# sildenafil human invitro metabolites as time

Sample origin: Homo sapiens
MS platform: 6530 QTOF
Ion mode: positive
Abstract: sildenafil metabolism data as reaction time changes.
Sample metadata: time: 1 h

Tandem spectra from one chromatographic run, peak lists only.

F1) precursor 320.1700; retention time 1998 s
244.7505 ... 59
223.0977 ... 365
217.9832 ... 165
215.1145 ... 66
203.7866 ... 172
200.2189 ... 69
184.9085 ... 90
175.1095 ... 126
172.8792 ... 66
153.0613 ... 155
149.1068 ... 773
148.8399 ... 201
146.0683 ... 66
144.9981 ... 308
140.9591 ... 308
134.1685 ... 62
128.0592 ... 205
126.9410 ... 441
125.0630 ... 407
115.1454 ... 77
115.0539 ... 297
113.0603 ... 77
102.9971 ... 135
101.0493 ... 475
100.1288 ... 66
100.0807 ... 161
100.0479 ... 999

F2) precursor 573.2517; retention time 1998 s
573.2502 ... 999
532.2338 ... 9
522.1740 ... 8
504.2364 ... 11
502.2318 ... 20
501.2350 ... 106
485.1969 ... 29
483.2425 ... 22
460.1451 ... 10
438.1931 ... 18
429.2714 ... 8
429.1997 ... 17
413.1714 ... 36
349.1524 ... 19
346.3809 ... 9
345.1501 ... 13
344.8246 ... 10
344.1365 ... 85
343.2764 ... 8
343.1367 ... 447
325.1207 ... 10
289.1332 ... 9
271.1150 ... 39
267.0296 ... 12
253.0996 ... 81
229.2069 ... 18
201.0959 ... 24
150.0225 ... 19

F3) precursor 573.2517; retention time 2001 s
573.2474 ... 999
527.1057 ... 10
517.2017 ... 17
503.4861 ... 9
502.2361 ... 38
502.0956 ... 11
501.7375 ... 10
501.2336 ... 162
485.9154 ... 10
485.2267 ... 12
457.1296 ... 19
429.2078 ... 25
345.1390 ... 22
344.1410 ... 77
344.0223 ... 15
343.1355 ... 486
315.0830 ... 14
271.1162 ... 19
267.1674 ... 13
253.0871 ... 27
242.1042 ... 33
195.0480 ... 19
169.0979 ... 9
138.0176 ... 9
127.0764 ... 19
107.0873 ... 15
101.0805 ... 11
101.0433 ... 20

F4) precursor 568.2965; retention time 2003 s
526.1081 ... 19
504.0883 ... 12
441.1320 ... 11
414.3204 ... 21
391.0927 ... 20
383.1655 ... 19
345.1786 ... 13
303.7779 ... 16
273.0402 ... 19
271.1193 ... 14
199.1378 ... 47
196.0719 ... 12
146.0955 ... 43
144.0740 ... 33
142.0607 ... 30
125.0562 ... 120
117.0559 ... 24
101.0500 ... 126
100.1334 ... 11
100.0475 ... 999

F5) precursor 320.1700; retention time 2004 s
303.7863 ... 50
296.7829 ... 39
270.0752 ... 39
245.8098 ... 45
235.9133 ... 106
229.8293 ... 97
215.1148 ... 39
202.9037 ... 291
200.8515 ... 41
184.8994 ... 83
172.0737 ... 51
159.0638 ... 52
156.9600 ... 277
145.0149 ... 394
134.8844 ... 103
133.0972 ... 119
131.0326 ... 123
130.8872 ... 390
126.9370 ... 151
125.0849 ... 46
125.0611 ... 73
118.9167 ... 216
118.0841 ... 153
115.0875 ... 131
101.0513 ... 147
100.9336 ... 77
100.0457 ... 999

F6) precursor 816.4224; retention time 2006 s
698.3865 ... 129
675.8774 ... 169
615.8619 ... 108
466.3065 ... 121
352.7154 ... 165
345.1983 ... 108
287.1387 ... 109
240.1299 ... 188
219.1101 ... 111
215.1442 ... 118
196.1208 ... 124
191.1249 ... 151
186.0796 ... 103
159.0875 ... 115
144.0763 ... 162
143.0708 ... 533
141.0652 ... 178
136.0734 ... 201
130.1001 ... 105
130.0476 ... 117
129.1004 ... 924
127.1216 ... 122
120.0788 ... 450
116.0662 ... 149
110.0709 ... 415
104.0537 ... 147
101.0644 ... 140
100.0484 ... 999

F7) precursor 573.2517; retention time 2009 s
573.2510 ... 999
503.2335 ... 15
502.2314 ... 45
501.2288 ... 124
487.1835 ... 9
485.1987 ... 30
457.1545 ... 6
430.2266 ... 9
429.2251 ... 8
413.1712 ... 9
345.1435 ... 8
344.1412 ... 67
343.9556 ... 6
343.3565 ... 8
343.1368 ... 275
326.1338 ... 27
325.1303 ... 11
289.1255 ... 5
272.1232 ... 12
271.1132 ... 38
253.1014 ... 7
226.1224 ... 8
141.0855 ... 6
129.0552 ... 5
102.0499 ... 9

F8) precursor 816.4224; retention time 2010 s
635.7410 ... 57
630.2874 ... 59
499.2669 ... 60
313.1481 ... 78
287.1346 ... 68
247.1127 ... 109
243.1274 ... 79
241.1077 ... 65
229.1594 ... 80
216.1325 ... 84
209.0743 ... 64
198.1194 ... 63
185.0818 ... 79
183.1166 ... 62
169.0991 ... 128
161.0776 ... 93
144.0727 ... 107
143.0682 ... 205
141.1007 ... 113
136.0728 ... 117
130.0666 ... 58
129.1012 ... 521
120.0797 ... 273
117.0539 ... 93
113.0629 ... 69
110.0729 ... 216
101.0687 ... 280
100.0471 ... 999

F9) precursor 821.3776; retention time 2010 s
821.3752 ... 999
794.7499 ... 8
790.9381 ... 7
749.3594 ... 25
656.7585 ... 6
593.2715 ... 8
591.2629 ... 27
503.1942 ... 7
501.2310 ... 13
354.1969 ... 12
343.1350 ... 32
299.1651 ... 7
292.1686 ... 8
271.1065 ... 6
235.1067 ... 6
201.1199 ... 8
185.0898 ... 9
183.1450 ... 13
164.1101 ... 10
157.1324 ... 7
155.1205 ... 11
153.0978 ... 8
136.0740 ... 10
129.1000 ... 40
120.0775 ... 42
110.0708 ... 18
104.0487 ... 7
102.0633 ... 10

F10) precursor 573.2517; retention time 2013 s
573.2503 ... 999
503.2432 ... 9
502.2383 ... 43
501.6768 ... 6
501.2291 ... 139
485.1997 ... 11
457.2284 ... 6
429.2079 ... 9
413.1747 ... 7
345.1362 ... 9
344.3145 ... 7
344.2039 ... 9
344.1391 ... 53
343.1354 ... 299
326.1284 ... 6
325.1154 ... 12
289.1288 ... 7
271.1135 ... 50
253.1028 ... 25
242.1023 ... 8
133.0838 ... 6

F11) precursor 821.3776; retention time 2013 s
821.3761 ... 999
750.3510 ... 10
749.3572 ... 8
733.3159 ... 5
592.2551 ... 15
591.2625 ... 26
501.2270 ... 5
368.6990 ... 5
344.1495 ... 6
343.1357 ... 24
319.1259 ... 6
240.1383 ... 6
136.0761 ... 6
129.1036 ... 16
120.0777 ... 8
110.0709 ... 10
101.0703 ... 7

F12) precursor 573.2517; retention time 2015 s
573.2518 ... 999
529.2224 ... 7
515.2054 ... 6
503.2270 ... 11
502.2310 ... 43
501.2309 ... 130
485.1930 ... 12
457.1913 ... 9
430.2079 ... 6
413.1775 ... 11
345.1380 ... 11
344.1404 ... 58
343.1354 ... 344
325.1232 ... 30
289.1528 ... 6
289.1197 ... 9
272.1131 ... 7
271.1142 ... 37
253.1014 ... 21
233.0488 ... 5
123.0377 ... 6
115.0798 ... 6

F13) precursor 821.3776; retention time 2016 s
821.3774 ... 999
750.3514 ... 6
749.3522 ... 19
733.3297 ... 7
591.2606 ... 19
501.2338 ... 8
343.1362 ... 26
289.1276 ... 6
129.1013 ... 10
110.0681 ... 7
104.0517 ... 10

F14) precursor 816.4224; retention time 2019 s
635.2601 ... 62
601.3099 ... 104
498.6632 ... 62
455.1595 ... 98
357.1808 ... 78
344.1981 ... 62
338.1852 ... 91
314.1455 ... 95
244.1021 ... 82
223.1289 ... 63
186.1593 ... 77
184.0750 ... 109
175.0851 ... 82
171.0298 ... 111
169.0927 ... 109
161.0776 ... 73
159.0917 ... 128
155.1206 ... 63
143.0707 ... 359
136.0776 ... 62
130.1026 ... 72
130.0441 ... 69
129.1011 ... 78
120.0831 ... 144
113.0613 ... 93
110.0691 ... 154
101.0490 ... 73
100.0479 ... 999

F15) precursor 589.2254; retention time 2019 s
575.3228 ... 278
575.2004 ... 269
519.2372 ... 999
511.1505 ... 334
503.3208 ... 294
379.2026 ... 294
343.1345 ... 413
331.1089 ... 289
325.1334 ... 277
309.0357 ... 319
307.1333 ... 420
304.1573 ... 270
303.1653 ... 305
299.2550 ... 320
291.1054 ... 457
274.1594 ... 287
259.1124 ... 423
233.1330 ... 311
224.1158 ... 319
215.1755 ... 307
191.0939 ... 321
175.0743 ... 687
155.1207 ... 727
151.1121 ... 329
139.0448 ... 286
135.0760 ... 613
117.0629 ... 463
109.0975 ... 388

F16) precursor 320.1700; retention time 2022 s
284.1242 ... 210
211.1083 ... 114
210.9525 ... 145
202.0758 ... 138
193.0990 ... 122
183.0287 ... 204
174.0613 ... 119
167.9925 ... 133
166.0669 ... 148
163.1128 ... 185
160.1056 ... 169
157.0903 ... 126
145.0123 ... 136
143.0647 ... 111
137.0961 ... 120
135.0468 ... 134
134.0920 ... 177
131.0780 ... 125
130.0150 ... 119
124.1080 ... 195
121.0969 ... 290
119.0819 ... 158
117.0736 ... 182
110.9723 ... 177
106.0708 ... 218
105.0687 ... 129
101.0410 ... 107
100.0466 ... 999

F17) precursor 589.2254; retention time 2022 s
520.2535 ... 503
519.2347 ... 999
501.2102 ... 378
463.6568 ... 701
375.1853 ... 561
371.1913 ... 783
346.1432 ... 404
345.4140 ... 381
344.1170 ... 599
341.1491 ... 380
311.1409 ... 441
279.9964 ... 400
239.0983 ... 469
229.0896 ... 530
211.0757 ... 726
203.1439 ... 515
201.1194 ... 412
200.1272 ... 394
177.0966 ... 709
174.9354 ... 691
173.1312 ... 500
155.0645 ... 378
147.1010 ... 457
133.0980 ... 509
128.0570 ... 448
123.1177 ... 389
107.0865 ... 566
101.0603 ... 509

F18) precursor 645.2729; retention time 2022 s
645.2726 ... 999
575.2526 ... 100
574.2499 ... 303
573.5417 ... 18
573.2505 ... 899
517.2166 ... 20
502.2440 ... 16
501.2318 ... 52
458.2108 ... 16
421.1700 ... 31
416.1568 ... 17
415.1608 ... 86
377.1416 ... 15
349.1350 ... 16
344.1355 ... 78
343.1337 ... 361
336.1130 ... 16
326.1324 ... 40
325.1253 ... 273
289.1330 ... 16
279.2381 ... 16
271.1090 ... 70
253.0984 ... 21
155.0707 ... 16
139.0400 ... 19
138.0978 ... 21
133.0842 ... 15
113.0610 ... 27

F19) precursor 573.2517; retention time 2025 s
573.2512 ... 999
503.2326 ... 5
502.2313 ... 37
501.2275 ... 117
486.2048 ... 9
485.2005 ... 18
457.2072 ... 10
413.1829 ... 7
345.1376 ... 18
344.1387 ... 51
343.1356 ... 303
325.1248 ... 14
271.1164 ... 36
253.1010 ... 14
115.0726 ... 5

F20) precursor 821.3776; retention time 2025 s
821.3758 ... 999
749.3492 ... 19
591.2523 ... 25
574.2325 ... 5
519.2474 ... 6
501.2192 ... 9
343.1394 ... 13
184.0712 ... 9

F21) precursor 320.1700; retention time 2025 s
288.1114 ... 267
248.1030 ... 167
219.1808 ... 157
198.0875 ... 147
190.0152 ... 336
189.0187 ... 111
183.1152 ... 359
179.0960 ... 207
178.0124 ... 101
176.1361 ... 142
174.8915 ... 167
172.0600 ... 193
148.0691 ... 290
147.1145 ... 182
134.0684 ... 289
133.0932 ... 177
131.0797 ... 167
129.9121 ... 105
125.0565 ... 653
121.0685 ... 117
118.0714 ... 165
116.0533 ... 132
110.9769 ... 329
109.0640 ... 505
103.0516 ... 79
102.9648 ... 366
101.0499 ... 259
100.0487 ... 999

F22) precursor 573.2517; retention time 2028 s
573.2507 ... 999
503.2368 ... 8
502.2338 ... 36
501.2300 ... 131
486.1991 ... 8
485.1977 ... 18
457.2075 ... 6
429.2086 ... 7
413.1759 ... 8
345.1388 ... 9
344.1404 ... 41
343.1349 ... 289
325.1234 ... 18
272.1193 ... 7
271.1163 ... 38
253.1032 ... 18
115.0752 ... 8

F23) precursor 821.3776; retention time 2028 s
821.3771 ... 999
749.3549 ... 9
733.3127 ... 5
592.2597 ... 14
591.2587 ... 23
501.2290 ... 5
422.1703 ... 6
361.1387 ... 5
343.1358 ... 18
184.0722 ... 18

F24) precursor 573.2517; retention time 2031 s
573.2513 ... 999
503.2335 ... 12
502.2347 ... 40
501.2291 ... 117
485.1979 ... 24
345.1420 ... 5
344.1396 ... 61
343.1355 ... 285
325.1250 ... 20
289.1191 ... 7
272.1152 ... 6
271.1136 ... 36
253.1068 ... 12
115.0738 ... 5

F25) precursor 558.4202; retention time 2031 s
493.1882 ... 61
431.2373 ... 51
425.1584 ... 69
424.1367 ... 58
364.0893 ... 55
325.1277 ... 127
288.1478 ... 85
279.1574 ... 58
270.1392 ... 55
265.1236 ... 87
239.0919 ... 145
219.1074 ... 74
211.1092 ... 54
209.1286 ... 53
189.0432 ... 81
187.0280 ... 66
186.1356 ... 55
184.0656 ... 175
175.1288 ... 56
173.1309 ... 56
157.0811 ... 73
145.1002 ... 72
131.0833 ... 151
117.0913 ... 999
115.0764 ... 222
109.1004 ... 51
107.0942 ... 70
101.0923 ... 87

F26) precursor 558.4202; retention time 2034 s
427.2607 ... 46
423.1508 ... 39
393.1658 ... 58
369.1651 ... 40
325.1263 ... 47
311.0936 ... 58
273.1591 ... 49
273.1194 ... 39
265.1499 ... 71
260.1635 ... 40
239.0938 ... 70
237.0937 ... 45
229.0797 ... 48
227.1273 ... 42
209.1354 ... 46
183.1140 ... 72
171.0996 ... 57
151.1027 ... 39
148.1154 ... 81
145.0586 ... 50
143.1087 ... 39
129.0894 ... 47
124.0792 ... 67
117.0900 ... 999
115.0750 ... 176
111.0399 ... 48
103.0400 ... 81
101.0925 ... 42

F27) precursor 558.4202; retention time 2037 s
385.2031 ... 79
359.1115 ... 118
316.1696 ... 73
306.1068 ... 79
271.1094 ... 77
243.2136 ... 83
239.0897 ... 99
218.1022 ... 74
207.1081 ... 71
205.1606 ... 77
201.0270 ... 75
199.1222 ... 152
199.0457 ... 85
197.0956 ... 72
187.1423 ... 71
186.2248 ... 83
177.1592 ... 80
175.1330 ... 98
173.1359 ... 78
171.1139 ... 121
163.0362 ... 89
157.1143 ... 125
131.0836 ... 118
123.0775 ... 73
117.0912 ... 999
115.0757 ... 402
107.0855 ... 168
101.0933 ... 99

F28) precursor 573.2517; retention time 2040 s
573.2512 ... 999
502.2329 ... 38
501.2313 ... 124
486.2018 ... 6
485.1963 ... 16
413.1807 ... 7
345.1391 ... 9
344.1375 ... 51
343.1355 ... 283
325.1221 ... 22
289.1253 ... 7
272.1237 ... 6
271.1146 ... 35
253.1045 ... 15
115.0739 ... 9

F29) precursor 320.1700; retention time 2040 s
231.0793 ... 62
220.1088 ... 64
201.1339 ... 61
196.0806 ... 65
189.0849 ... 145
185.0961 ... 108
184.1213 ... 91
179.0795 ... 82
173.0483 ... 101
168.0845 ... 70
161.0322 ... 61
160.1197 ... 78
159.1123 ... 129
155.0893 ... 86
147.0776 ... 124
145.0835 ... 81
143.0920 ... 125
137.0232 ... 82
131.0856 ... 73
129.0670 ... 84
120.0851 ... 94
119.0868 ... 124
117.0686 ... 84
107.0842 ... 91
106.0206 ... 123
105.0706 ... 333
103.0554 ... 110
100.0454 ... 999

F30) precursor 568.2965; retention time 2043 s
398.1184 ... 11
325.1254 ... 67
311.1075 ... 13
293.1065 ... 11
271.1149 ... 13
269.1074 ... 11
255.1114 ... 13
235.1442 ... 13
227.1600 ... 14
217.1142 ... 21
199.1292 ... 13
195.1109 ... 13
193.0422 ... 11
167.0971 ... 16
157.1001 ... 13
149.0187 ... 14
147.0785 ... 11
143.0695 ... 29
135.1125 ... 12
127.1216 ... 12
127.0716 ... 21
124.0745 ... 12
119.0855 ... 18
115.0781 ... 18
103.0637 ... 12
101.0516 ... 127
100.1329 ... 12
100.0475 ... 999

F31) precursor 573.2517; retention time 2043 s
573.2509 ... 999
503.3165 ... 9
503.2345 ... 5
502.2362 ... 36
501.2280 ... 119
485.2040 ... 17
457.2075 ... 7
429.2225 ... 6
344.1374 ... 65
343.1367 ... 270
325.1305 ... 15
271.1151 ... 40
253.1024 ... 10
212.0600 ... 7
133.0809 ... 7
115.0738 ... 12

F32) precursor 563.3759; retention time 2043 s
563.3743 ... 999
475.2045 ... 7
327.1781 ... 7
325.1219 ... 9
311.2954 ... 7
310.2865 ... 23
309.2771 ... 83
306.2212 ... 8
271.1638 ... 6
240.0934 ... 7
238.0809 ... 7
233.1310 ... 7
227.1363 ... 7
205.0377 ... 6
197.0730 ... 5
167.1054 ... 6
167.0619 ... 7
153.0399 ... 7
147.1167 ... 7
138.0614 ... 6
135.1133 ... 7
133.0809 ... 8
128.0596 ... 6
126.9737 ... 6
121.1009 ... 11
109.1023 ... 7
102.9845 ... 8
100.0453 ... 6

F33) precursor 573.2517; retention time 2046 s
573.2507 ... 999
527.2841 ... 8
503.3141 ... 7
503.2365 ... 10
502.2337 ... 41
501.2322 ... 126
485.1959 ... 8
457.1905 ... 5
413.1713 ... 5
345.1352 ... 6
344.1413 ... 49
343.1364 ... 296
325.1235 ... 16
289.1210 ... 6
272.1144 ... 11
271.1132 ... 42
253.1032 ... 27
147.1167 ... 8
115.0746 ... 21
100.0455 ... 6

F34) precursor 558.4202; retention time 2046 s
377.1588 ... 137
343.1214 ... 112
325.1215 ... 115
279.2108 ... 165
271.1351 ... 189
243.2058 ... 99
237.0688 ... 171
229.0634 ... 99
192.9419 ... 96
175.1343 ... 114
174.1284 ... 130
173.1369 ... 127
171.1364 ... 446
161.0564 ... 133
161.0197 ... 139
157.1138 ... 136
155.0600 ... 111
153.1206 ... 164
147.1090 ... 97
145.0973 ... 98
136.1211 ... 117
135.0816 ... 200
131.0816 ... 358
117.0884 ... 999
115.0746 ... 406
110.9730 ... 142
107.0808 ... 150
100.0510 ... 130

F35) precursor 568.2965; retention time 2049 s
470.3830 ... 17
439.2391 ... 20
341.2074 ... 20
326.1235 ... 20
325.1267 ... 104
305.1485 ... 14
299.0573 ... 26
246.8529 ... 23
227.1801 ... 15
225.1402 ... 30
210.1328 ... 15
207.1250 ... 15
199.1305 ... 18
187.1060 ... 29
174.1331 ... 21
171.0648 ... 21
168.0378 ... 15
143.0670 ... 38
127.0748 ... 38
125.0998 ... 15
121.0938 ... 17
121.0612 ... 14
115.0681 ... 24
111.0506 ... 18
107.0848 ... 31
101.0496 ... 74
100.0472 ... 999
100.0040 ... 16

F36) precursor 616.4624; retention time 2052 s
563.2894 ... 23
372.8160 ... 79
343.1349 ... 23
328.2152 ... 24
307.1704 ... 25
273.1230 ... 32
272.3001 ... 26
267.1688 ... 25
253.1912 ... 24
229.0469 ... 37
201.0895 ... 54
193.1071 ... 26
184.0980 ... 25
176.1324 ... 27
175.1329 ... 102
159.0444 ... 25
147.1159 ... 33
145.0998 ... 32
139.0974 ... 30
129.0502 ... 38
125.0967 ... 23
118.0933 ... 132
117.0898 ... 999
115.0740 ... 216
113.0605 ... 31
109.0995 ... 42
107.0864 ... 27
101.0933 ... 42

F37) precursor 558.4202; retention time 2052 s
461.2665 ... 55
389.2461 ... 63
352.2857 ... 33
325.1290 ... 54
295.1681 ... 28
271.1052 ... 44
255.0623 ... 35
243.2080 ... 60
239.0900 ... 36
223.1280 ... 31
213.1637 ... 32
187.1414 ... 34
175.1381 ... 39
173.1300 ... 84
172.1397 ... 245
171.1367 ... 999
170.8907 ... 29
161.1354 ... 46
159.1188 ... 31
145.0975 ... 34
135.1152 ... 28
135.0835 ... 30
133.0858 ... 35
131.0838 ... 131
123.1190 ... 29
119.0856 ... 32
117.0905 ... 234
109.0994 ... 61

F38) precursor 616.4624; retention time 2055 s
465.3086 ... 34
372.8189 ... 82
347.2141 ... 45
325.1244 ... 139
280.1293 ... 27
261.1467 ... 39
255.0654 ... 42
245.0750 ... 34
225.0443 ... 43
195.0724 ... 33
175.1313 ... 45
157.1039 ... 50
150.0247 ... 39
133.0876 ... 42
124.9984 ... 28
123.0715 ... 37
123.0401 ... 33
121.0609 ... 49
118.0930 ... 51
117.0909 ... 999
116.0798 ... 27
115.0738 ... 159
113.0558 ... 31
113.0255 ... 31
109.1006 ... 51
102.0725 ... 29
101.0911 ... 28
101.0584 ... 36

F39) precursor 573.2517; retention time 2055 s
573.2501 ... 999
502.2366 ... 36
501.2317 ... 165
486.1937 ... 6
485.1895 ... 16
457.1915 ... 8
346.1272 ... 6
345.1379 ... 7
344.1364 ... 58
343.3637 ... 6
343.1353 ... 318
325.1263 ... 19
291.0993 ... 14
289.1198 ... 15
281.1440 ... 10
276.0655 ... 8
272.1181 ... 7
271.1117 ... 42
263.1035 ... 16
253.0935 ... 7
213.1085 ... 6
202.0832 ... 7
185.0916 ... 6
171.1255 ... 7
166.1184 ... 6
126.9740 ... 8
117.0731 ... 12
115.0746 ... 11

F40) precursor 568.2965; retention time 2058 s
335.1914 ... 27
327.1248 ... 35
326.1313 ... 20
325.1270 ... 84
313.2068 ... 20
271.1201 ... 32
265.1388 ... 26
234.9196 ... 22
222.0325 ... 20
215.1086 ... 24
187.0949 ... 43
185.0607 ... 26
184.0737 ... 40
183.1329 ... 44
171.0717 ... 21
153.0607 ... 20
147.1057 ... 27
145.1004 ... 28
143.0700 ... 28
121.0964 ... 30
119.0809 ... 49
116.0795 ... 24
115.0753 ... 32
112.0800 ... 21
107.0846 ... 37
105.0686 ... 26
101.0510 ... 116
100.0479 ... 999

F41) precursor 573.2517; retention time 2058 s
573.2505 ... 999
503.2339 ... 8
502.2290 ... 47
501.2272 ... 139
413.1682 ... 8
344.1365 ... 38
343.1350 ... 302
337.2254 ... 7
325.1270 ... 27
295.1313 ... 8
291.1009 ... 18
272.1205 ... 9
271.1121 ... 57
263.1123 ... 17
253.1046 ... 19
245.0909 ... 8
240.0883 ... 7
213.1560 ... 8
212.1138 ... 9
207.0676 ... 7
184.0735 ... 7
149.1369 ... 7
133.0981 ... 10
121.0963 ... 9
115.0733 ... 18
113.0569 ... 16
111.0811 ... 8
109.0999 ... 8

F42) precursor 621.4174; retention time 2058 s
621.4177 ... 999
329.0880 ... 5
325.1259 ... 9
269.1001 ... 6
149.1305 ... 6
133.0823 ... 8
125.0597 ... 11
100.0462 ... 11

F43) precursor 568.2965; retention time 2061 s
563.3521 ... 20
447.2930 ... 19
404.2344 ... 16
325.1861 ... 16
325.1207 ... 52
323.1139 ... 18
287.1800 ... 25
283.1505 ... 17
271.1107 ... 15
259.1487 ... 15
227.1719 ... 18
223.0998 ... 20
220.0863 ... 16
209.1241 ... 15
197.1252 ... 16
189.0904 ... 19
187.1065 ... 15
184.0700 ... 17
145.0736 ... 20
143.0740 ... 24
127.0683 ... 20
127.0498 ... 27
125.0613 ... 40
115.0793 ... 64
113.0623 ... 24
111.0401 ... 24
101.0490 ... 68
100.0474 ... 999

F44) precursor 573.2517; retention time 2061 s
573.2487 ... 999
503.3186 ... 7
503.2329 ... 10
502.2334 ... 38
501.2267 ... 136
485.2055 ... 24
457.2016 ... 10
429.2075 ... 16
357.1580 ... 7
345.1383 ... 10
344.1367 ... 49
343.1340 ... 389
326.1234 ... 8
325.1214 ... 19
309.1941 ... 7
291.1032 ... 11
281.1464 ... 7
272.1234 ... 7
271.1142 ... 35
263.1065 ... 24
253.1047 ... 9
248.0862 ... 9
217.1904 ... 7
187.0805 ... 7
138.0307 ... 8
105.0681 ... 8
101.0583 ... 8
100.0484 ... 13

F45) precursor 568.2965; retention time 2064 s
353.1990 ... 28
347.2132 ... 24
335.1841 ... 27
325.1234 ... 77
234.1351 ... 27
223.0971 ... 91
187.1159 ... 23
184.0688 ... 24
183.1277 ... 30
173.1341 ... 31
173.0946 ... 36
169.0960 ... 53
163.1387 ... 33
159.1130 ... 28
145.1069 ... 31
144.0707 ... 31
143.0715 ... 29
135.1166 ... 26
128.0518 ... 25
127.0818 ... 25
125.0558 ... 37
117.0485 ... 34
115.0714 ... 52
115.0405 ... 22
113.0806 ... 26
109.1002 ... 37
101.0531 ... 134
100.0468 ... 999

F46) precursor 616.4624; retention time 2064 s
475.2401 ... 91
372.8256 ... 87
353.1651 ... 211
343.1960 ... 165
337.1798 ... 123
325.1141 ... 129
274.1163 ... 97
271.1208 ... 69
183.0938 ... 81
175.1229 ... 73
173.0829 ... 95
171.0743 ... 67
137.1207 ... 83
137.0966 ... 152
135.1119 ... 75
133.0971 ... 141
127.0391 ... 65
125.0593 ... 77
119.0886 ... 93
118.0917 ... 200
117.0910 ... 999
117.0511 ... 77
116.0566 ... 106
113.0538 ... 121
107.0856 ... 159
101.0955 ... 117
101.0588 ... 84
100.0492 ... 66

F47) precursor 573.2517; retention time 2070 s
573.2509 ... 999
530.2178 ... 11
504.3083 ... 10
503.3226 ... 23
503.2200 ... 18
502.2292 ... 62
501.2270 ... 145
485.1973 ... 16
344.1344 ... 65
343.1350 ... 277
325.1280 ... 33
307.1687 ... 11
291.1234 ... 11
291.0917 ... 18
281.1219 ... 13
271.1116 ... 57
269.1106 ... 12
263.1105 ... 17
253.1026 ... 25
239.1393 ... 10
233.1501 ... 10
186.1540 ... 12
185.1349 ... 10
174.9372 ... 12
147.0701 ... 10
128.0738 ... 11
109.1013 ... 12
107.0809 ... 18

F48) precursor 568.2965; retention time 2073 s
431.2123 ... 41
347.1979 ... 34
336.0618 ... 57
325.1225 ... 166
301.2526 ... 43
299.0737 ... 60
287.1388 ... 63
268.0871 ... 38
261.1155 ... 41
249.1599 ... 54
245.0946 ... 33
223.0713 ... 35
215.0935 ... 36
213.1262 ... 50
203.1055 ... 64
187.1115 ... 39
184.0694 ... 47
177.0503 ... 36
171.1158 ... 74
161.1322 ... 35
152.0677 ... 47
123.0417 ... 95
115.0730 ... 75
113.0625 ... 33
109.1000 ... 58
105.0713 ... 38
101.0545 ... 181
100.0471 ... 999

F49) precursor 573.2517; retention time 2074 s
573.2515 ... 999
503.3046 ... 15
502.2403 ... 28
501.2306 ... 141
485.2000 ... 16
395.1997 ... 13
344.1379 ... 65
343.1340 ... 341
325.1765 ... 12
291.1011 ... 18
271.1154 ... 42
265.1570 ... 14
263.1067 ... 20
255.1685 ... 13
239.1113 ... 18
237.1674 ... 19
236.9328 ... 15
187.1160 ... 17
186.1593 ... 17
184.0730 ... 14
182.9531 ... 13
153.0465 ... 14
147.1128 ... 20
145.0977 ... 12
133.0834 ... 12
121.1005 ... 26
109.0985 ... 14
107.0804 ... 20

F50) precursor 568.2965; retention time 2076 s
360.2200 ... 27
325.1206 ... 33
323.2007 ... 28
311.2873 ... 32
299.1566 ... 34
289.1809 ... 26
289.1290 ... 30
257.0755 ... 26
239.0993 ... 26
237.1520 ... 28
227.1745 ... 27
223.1280 ... 28
201.1615 ... 29
197.1302 ... 29
185.1552 ... 26
185.0711 ... 28
170.0841 ... 28
156.0837 ... 30
154.9611 ... 38
151.0697 ... 39
145.0880 ... 26
133.1018 ... 80
123.1182 ... 38
123.0405 ... 42
121.0999 ... 46
107.0835 ... 38
101.0528 ... 86
100.0467 ... 999

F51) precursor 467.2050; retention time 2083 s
311.0901 ... 99
309.1780 ... 37
292.1364 ... 45
250.1327 ... 25
242.9578 ... 114
224.9428 ... 52
213.1216 ... 42
201.9644 ... 38
200.9586 ... 63
198.9623 ... 999
195.1175 ... 26
189.1586 ... 65
187.1505 ... 26
175.1058 ... 66
171.1107 ... 30
171.0760 ... 26
159.1125 ... 37
147.0787 ... 33
137.0598 ... 46
135.0844 ... 32
133.0987 ... 51
132.9864 ... 70
126.9411 ... 38
121.1003 ... 108
116.9942 ... 53
111.0831 ... 40
109.0973 ... 33
107.0824 ... 32
